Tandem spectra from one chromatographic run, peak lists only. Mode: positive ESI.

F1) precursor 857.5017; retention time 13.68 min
{"ions": [[319.221, 270], [393.258, 110], [619.271, 38], [631.486, 999], [857.498, 297]]}

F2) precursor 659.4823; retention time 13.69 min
{"ions": [[153.126, 21], [279.229, 23], [319.222, 142], [341.264, 18], [359.253, 29], [591.493, 36], [613.476, 588], [659.481, 999]]}

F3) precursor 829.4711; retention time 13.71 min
{"ions": [[291.190, 238], [313.271, 39], [347.216, 45], [365.226, 112], [591.239, 44], [603.454, 999], [829.471, 239]]}

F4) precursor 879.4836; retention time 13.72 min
{"ions": [[270.983, 41], [329.025, 59], [341.203, 27], [555.216, 14], [583.248, 357], [623.242, 82], [811.456, 113], [879.481, 999]]}

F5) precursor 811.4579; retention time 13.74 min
{"ions": [[270.983, 45], [273.177, 13], [288.994, 13], [301.208, 13], [311.256, 39], [312.259, 31], [313.271, 65], [314.274, 51], [329.024, 63], [443.919, 7], [538.269, 10], [539.283, 7], [540.284, 10], [549.484, 10], [550.487, 65], [555.217, 182], [583.247, 217], [587.460, 9], [811.454, 999]]}

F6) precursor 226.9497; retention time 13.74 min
{"ions": [[132.043, 71], [147.090, 148], [154.195, 70], [158.963, 999], [165.897, 143], [184.098, 142], [204.091, 147]]}

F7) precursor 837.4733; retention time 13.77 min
{"ions": [[270.983, 33], [288.993, 8], [299.193, 14], [301.209, 10], [313.271, 10], [314.274, 8], [329.024, 45], [581.232, 136], [583.247, 226], [837.471, 999]]}

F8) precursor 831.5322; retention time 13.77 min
{"ions": [[291.190, 38], [313.271, 40], [349.232, 48], [497.304, 221], [539.314, 82], [587.460, 422], [603.455, 111], [604.458, 54], [605.463, 173], [795.553, 999], [813.474, 201], [831.532, 547]]}

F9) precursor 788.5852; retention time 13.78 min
{"ions": [[121.100, 37], [135.116, 40], [167.141, 39], [233.224, 99], [243.208, 39], [261.219, 33], [279.229, 40], [313.271, 702], [353.265, 198], [591.494, 999], [720.457, 299]]}

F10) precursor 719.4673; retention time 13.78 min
{"ions": [[244.225, 62], [245.228, 36], [266.282, 100], [267.285, 96], [284.292, 138], [285.296, 110], [291.190, 114], [493.476, 73], [510.484, 204], [511.487, 999], [528.494, 92], [529.498, 411], [585.444, 187], [603.455, 49], [631.449, 214], [673.460, 74], [719.462, 551]]}

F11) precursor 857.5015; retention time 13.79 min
{"ions": [[319.221, 236], [375.247, 34], [393.258, 109], [619.271, 39], [631.486, 999], [857.499, 294]]}

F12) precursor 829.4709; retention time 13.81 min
{"ions": [[291.190, 212], [313.271, 43], [347.216, 48], [365.226, 93], [591.239, 46], [603.454, 999], [829.468, 266]]}

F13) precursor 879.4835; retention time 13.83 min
{"ions": [[270.983, 41], [329.025, 49], [341.203, 27], [555.217, 17], [583.248, 369], [623.242, 91], [743.532, 49], [811.456, 123], [879.482, 999]]}

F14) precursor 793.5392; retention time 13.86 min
{"ions": [[190.999, 9], [237.219, 9], [239.235, 23], [264.967, 6], [282.977, 13], [287.982, 6], [305.992, 15], [311.256, 36], [313.271, 120], [314.273, 13], [319.221, 29], [497.304, 135], [523.111, 8], [537.302, 38], [539.284, 71], [541.288, 9], [549.483, 28], [567.350, 6], [577.231, 24], [578.235, 7], [591.212, 14], [605.264, 14], [618.260, 9], [619.240, 12], [635.236, 8], [752.322, 22], [784.964, 9], [793.538, 999]]}

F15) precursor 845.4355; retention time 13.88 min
{"ions": [[182.995, 16], [201.005, 9], [240.966, 8], [246.956, 12], [264.966, 35], [282.977, 92], [295.192, 9], [300.987, 22], [305.992, 22], [307.155, 63], [313.203, 22], [313.271, 74], [325.166, 154], [339.002, 9], [341.018, 16], [343.176, 12], [348.181, 48], [357.013, 9], [411.238, 9], [497.148, 14], [515.157, 16], [533.170, 26], [577.231, 233], [589.195, 93], [607.206, 9], [618.258, 35], [845.433, 999]]}

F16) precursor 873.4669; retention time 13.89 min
{"ions": [[148.028, 10], [148.035, 20], [148.042, 11], [182.995, 12], [240.966, 11], [246.956, 14], [264.966, 38], [282.977, 77], [300.987, 25], [305.992, 18], [313.202, 23], [313.271, 72], [335.186, 50], [341.019, 15], [353.197, 107], [371.207, 12], [376.213, 36], [391.211, 13], [525.179, 11], [543.189, 13], [561.198, 28], [577.231, 224], [578.236, 11], [617.227, 74], [618.257, 31], [635.235, 12], [832.459, 50], [873.465, 999]]}

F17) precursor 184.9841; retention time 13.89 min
{"ions": [[139.987, 838], [140.994, 999], [143.980, 329], [161.968, 53], [181.013, 45], [182.021, 62], [184.984, 197]]}

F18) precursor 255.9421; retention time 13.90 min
{"ions": [[132.902, 999], [141.082, 124], [142.909, 139], [158.926, 698], [173.928, 184], [176.937, 449], [183.844, 144], [186.921, 150], [199.953, 324], [204.909, 338], [204.931, 354], [205.971, 140], [227.925, 270], [227.947, 277], [228.136, 294], [232.905, 124], [232.926, 636], [250.936, 174], [255.942, 566]]}

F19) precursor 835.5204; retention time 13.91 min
{"ions": [[135.116, 44], [153.126, 105], [183.136, 45], [233.224, 42], [239.234, 33], [251.235, 58], [261.219, 58], [279.229, 230], [313.271, 699], [353.265, 299], [539.284, 68], [591.494, 999]]}

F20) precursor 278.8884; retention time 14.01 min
{"ions": [[148.034, 34], [149.022, 999], [169.931, 53], [170.931, 58], [213.921, 79], [214.921, 104], [219.055, 43], [227.877, 35], [236.937, 58], [237.906, 73], [237.936, 77], [255.876, 49], [260.922, 44], [278.891, 50]]}

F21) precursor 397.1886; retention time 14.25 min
{"ions": [[141.957, 999], [179.140, 666], [187.796, 619], [188.012, 930], [223.056, 585], [240.057, 605], [299.993, 702], [310.158, 866], [318.275, 631], [329.244, 596], [393.326, 689]]}

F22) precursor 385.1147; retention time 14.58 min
{"ions": [[141.021, 40], [148.025, 54], [148.030, 50], [148.036, 108], [148.042, 55], [148.047, 55], [148.052, 47], [159.031, 71], [185.010, 369], [194.180, 30], [203.021, 999], [203.935, 32], [221.031, 299], [226.037, 33], [246.787, 32], [257.068, 58], [339.373, 31], [379.417, 33], [385.113, 850]]}

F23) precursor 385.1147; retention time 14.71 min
{"ions": [[141.021, 40], [148.023, 48], [148.028, 53], [148.034, 119], [148.040, 56], [148.045, 55], [148.051, 42], [159.031, 76], [167.000, 33], [185.010, 350], [203.021, 999], [221.031, 275], [225.041, 39], [226.037, 43], [257.067, 43], [293.899, 31], [309.341, 30], [326.150, 31], [326.957, 30], [365.090, 30], [385.114, 846]]}

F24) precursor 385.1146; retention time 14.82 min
{"ions": [[141.021, 37], [148.023, 56], [148.029, 52], [148.034, 113], [148.040, 56], [148.045, 55], [148.051, 52], [159.031, 46], [185.010, 366], [203.021, 999], [221.031, 296], [226.036, 34], [306.798, 32], [331.957, 33], [374.725, 44], [385.114, 816]]}

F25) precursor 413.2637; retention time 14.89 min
{"ions": [[153.947, 29], [164.806, 16], [176.858, 26], [189.014, 33], [204.107, 24], [241.993, 25], [256.850, 18], [268.237, 14], [298.973, 25], [301.138, 187], [344.825, 25], [408.071, 28], [409.684, 24], [413.262, 999]]}

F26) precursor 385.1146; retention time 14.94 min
{"ions": [[148.021, 38], [148.026, 50], [148.031, 59], [148.038, 89], [148.043, 50], [148.048, 44], [148.053, 36], [159.031, 40], [185.010, 373], [189.855, 31], [203.021, 999], [221.031, 249], [225.040, 38], [239.093, 31], [252.170, 31], [257.068, 40], [298.976, 30], [385.114, 753]]}

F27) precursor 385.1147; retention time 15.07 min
{"ions": [[141.021, 45], [148.022, 43], [148.028, 53], [148.033, 69], [148.039, 61], [148.044, 41], [148.049, 47], [159.031, 31], [167.000, 50], [185.010, 358], [203.021, 999], [221.031, 225], [275.263, 38], [304.908, 34], [367.333, 31], [385.114, 790]]}

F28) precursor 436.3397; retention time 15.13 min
{"ions": [[149.022, 999], [162.818, 32], [167.032, 154], [175.021, 34], [176.830, 39], [213.262, 67], [222.780, 57], [242.034, 76], [285.340, 62], [305.239, 60], [323.670, 53], [362.802, 61], [379.973, 73], [421.465, 65], [425.081, 62]]}

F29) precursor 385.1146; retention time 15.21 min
{"ions": [[141.021, 43], [148.024, 55], [148.029, 44], [148.035, 123], [148.040, 57], [148.045, 61], [167.000, 42], [185.010, 436], [193.072, 34], [203.021, 999], [221.031, 264], [226.037, 64], [244.063, 30], [248.078, 35], [249.815, 35], [263.769, 44], [274.021, 35], [318.922, 33], [325.927, 31], [342.240, 34], [385.114, 844]]}

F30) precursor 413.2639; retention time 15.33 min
{"ions": [[189.014, 29], [195.008, 16], [210.217, 29], [220.819, 16], [294.853, 26], [301.138, 163], [328.873, 38], [356.868, 71], [370.028, 29], [371.890, 54], [410.369, 29], [413.263, 999]]}

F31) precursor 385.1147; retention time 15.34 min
{"ions": [[148.024, 56], [148.035, 125], [148.041, 55], [148.046, 60], [148.051, 39], [148.057, 37], [174.939, 34], [185.010, 443], [203.021, 999], [203.107, 37], [221.031, 243], [257.067, 64], [295.024, 32], [385.114, 882]]}

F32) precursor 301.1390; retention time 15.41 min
{"ions": [[148.022, 83], [148.028, 97], [148.033, 184], [148.039, 83], [148.044, 92], [236.875, 64], [244.921, 94], [257.045, 78], [301.138, 999]]}

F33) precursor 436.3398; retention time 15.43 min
{"ions": [[148.022, 64], [148.027, 96], [148.033, 168], [148.039, 103], [148.044, 90], [148.049, 72], [148.054, 65], [149.022, 999], [167.032, 199], [199.994, 49], [260.989, 51], [265.215, 56], [266.996, 62], [287.001, 50], [287.022, 58], [295.906, 65], [309.681, 57], [318.753, 73], [339.953, 56], [348.156, 55], [377.104, 67]]}

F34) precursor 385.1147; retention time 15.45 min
{"ions": [[141.021, 35], [148.023, 53], [148.029, 56], [148.034, 127], [148.040, 60], [148.045, 56], [150.138, 34], [159.031, 54], [167.001, 32], [185.010, 300], [203.021, 999], [220.873, 32], [221.031, 303], [222.130, 33], [226.036, 64], [243.847, 34], [257.066, 70], [266.801, 36], [296.691, 34], [337.776, 38], [385.113, 815]]}

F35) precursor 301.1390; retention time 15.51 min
{"ions": [[127.919, 24], [129.059, 27], [141.108, 40], [168.109, 31], [203.021, 58], [222.255, 48], [226.891, 51], [236.876, 74], [244.921, 80], [254.848, 52], [255.134, 53], [256.012, 29], [269.169, 48], [297.326, 60], [301.139, 999]]}

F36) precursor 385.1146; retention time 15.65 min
{"ions": [[141.021, 53], [148.018, 56], [148.024, 59], [148.029, 63], [148.034, 147], [148.040, 62], [148.045, 64], [148.050, 60], [185.010, 320], [191.198, 33], [203.021, 999], [221.031, 292], [226.036, 84], [279.305, 39], [301.961, 34], [341.806, 36], [385.114, 877]]}

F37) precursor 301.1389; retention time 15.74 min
{"ions": [[125.153, 30], [126.030, 29], [175.004, 77], [195.859, 33], [203.021, 79], [221.031, 62], [226.892, 77], [236.875, 63], [254.886, 64], [264.225, 52], [274.935, 59], [283.202, 62], [294.990, 60], [301.138, 999]]}

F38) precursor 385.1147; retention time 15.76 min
{"ions": [[148.021, 49], [148.026, 57], [148.031, 59], [148.037, 109], [148.042, 56], [148.047, 41], [159.031, 66], [185.010, 414], [203.021, 999], [213.845, 31], [221.031, 304], [226.037, 67], [287.724, 35], [314.184, 39], [327.859, 34], [329.173, 34], [341.125, 32], [385.113, 841]]}

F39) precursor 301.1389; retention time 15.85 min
{"ions": [[134.140, 30], [144.978, 28], [151.845, 32], [161.815, 30], [166.913, 30], [171.837, 59], [175.004, 55], [198.824, 31], [199.176, 33], [203.799, 32], [204.943, 31], [205.216, 44], [205.864, 54], [214.100, 55], [215.104, 60], [224.184, 60], [226.994, 61], [236.875, 65], [236.918, 108], [255.829, 51], [279.860, 57], [281.687, 64], [301.138, 999]]}

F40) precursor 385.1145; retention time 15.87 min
{"ions": [[148.023, 47], [148.028, 50], [148.034, 126], [148.045, 58], [148.050, 36], [159.031, 38], [185.010, 412], [203.021, 999], [219.099, 35], [221.031, 355], [226.037, 61], [238.054, 38], [257.067, 49], [261.945, 32], [265.077, 31], [285.061, 36], [310.273, 36], [339.943, 37], [350.227, 35], [363.269, 36], [370.674, 37], [373.096, 39], [385.113, 814]]}

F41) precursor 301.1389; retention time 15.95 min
{"ions": [[143.892, 32], [187.110, 63], [233.989, 70], [236.876, 95], [236.919, 89], [245.136, 46], [254.885, 70], [254.930, 64], [297.986, 65], [301.138, 999]]}

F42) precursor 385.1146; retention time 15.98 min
{"ions": [[148.025, 54], [148.030, 47], [148.036, 126], [148.041, 57], [148.051, 38], [150.022, 32], [185.010, 464], [203.021, 999], [221.031, 230], [226.036, 62], [266.152, 37], [283.701, 35], [295.359, 39], [326.267, 40], [336.085, 45], [376.374, 34], [385.113, 848]]}

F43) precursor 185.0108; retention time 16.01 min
{"ions": [[120.980, 999], [125.058, 38], [125.095, 34], [125.985, 809], [131.973, 40], [135.989, 35], [138.990, 129], [139.074, 51], [139.987, 155], [140.994, 140], [143.995, 997], [149.094, 33], [153.815, 31], [159.031, 32], [161.968, 200], [162.006, 139], [167.011, 97], [167.105, 43], [179.978, 33]]}

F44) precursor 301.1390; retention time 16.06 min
{"ions": [[151.024, 28], [169.018, 46], [170.180, 60], [175.003, 67], [184.169, 40], [203.022, 57], [208.880, 61], [236.919, 64], [254.885, 115], [257.046, 66], [259.938, 69], [301.138, 999]]}

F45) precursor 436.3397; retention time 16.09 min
{"ions": [[148.023, 92], [148.033, 229], [148.039, 91], [148.044, 106], [148.049, 110], [149.022, 999], [163.053, 41], [167.032, 197], [263.286, 57], [270.326, 69], [298.074, 68], [300.116, 72], [314.248, 64], [323.055, 60], [353.364, 67], [376.438, 70], [387.938, 66]]}

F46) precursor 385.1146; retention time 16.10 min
{"ions": [[159.032, 46], [185.010, 401], [203.021, 999], [221.031, 290], [247.904, 40], [266.966, 39], [285.062, 36], [311.733, 39], [314.188, 45], [319.155, 35], [333.743, 32], [340.353, 42], [385.114, 857]]}

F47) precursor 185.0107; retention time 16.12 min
{"ions": [[120.980, 890], [121.064, 32], [121.100, 32], [125.985, 855], [131.973, 42], [134.011, 31], [135.989, 37], [137.970, 41], [138.990, 108], [139.074, 39], [139.110, 41], [139.987, 167], [140.994, 114], [143.957, 41], [143.995, 999], [146.995, 34], [161.968, 152], [162.006, 118], [167.011, 113], [167.069, 34], [167.105, 35], [185.011, 36]]}

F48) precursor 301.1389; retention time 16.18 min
{"ions": [[120.959, 25], [133.168, 27], [148.020, 73], [148.025, 97], [148.030, 75], [148.036, 192], [148.041, 97], [148.046, 71], [155.068, 29], [192.226, 65], [194.765, 56], [236.874, 96], [236.920, 63], [301.139, 999]]}

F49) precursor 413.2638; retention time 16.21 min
{"ions": [[158.835, 25], [184.921, 26], [189.013, 32], [197.009, 27], [236.747, 28], [240.866, 28], [272.265, 28], [301.138, 175], [305.182, 28], [318.700, 28], [356.866, 28], [371.891, 31], [376.018, 29], [413.262, 999]]}

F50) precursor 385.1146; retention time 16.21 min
{"ions": [[141.021, 35], [185.010, 335], [203.021, 999], [214.039, 34], [221.031, 242], [226.037, 37], [243.847, 35], [257.067, 38], [287.800, 36], [336.250, 33], [348.185, 35], [368.798, 38], [385.113, 876]]}

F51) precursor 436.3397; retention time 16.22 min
{"ions": [[148.026, 103], [148.030, 86], [148.036, 206], [148.042, 97], [148.046, 64], [149.022, 999], [154.907, 59], [167.032, 153], [204.055, 31], [258.794, 56], [283.161, 60], [321.208, 59], [355.796, 62]]}

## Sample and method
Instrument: Orbitrap Fusion
Study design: Interlaboratory comparison of LC-MS profiling of marine dissolved organic matter and algal extracts. Samples include algal extract alone, a marine DOM matrix, and mixtures of algal extract with the matrix at different proportions.
Preparation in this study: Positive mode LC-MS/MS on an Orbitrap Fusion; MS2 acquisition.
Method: positive mode, MS2, Orbitrap Fusion
Title: DOM Interlab-LCMS 2021 - lab20
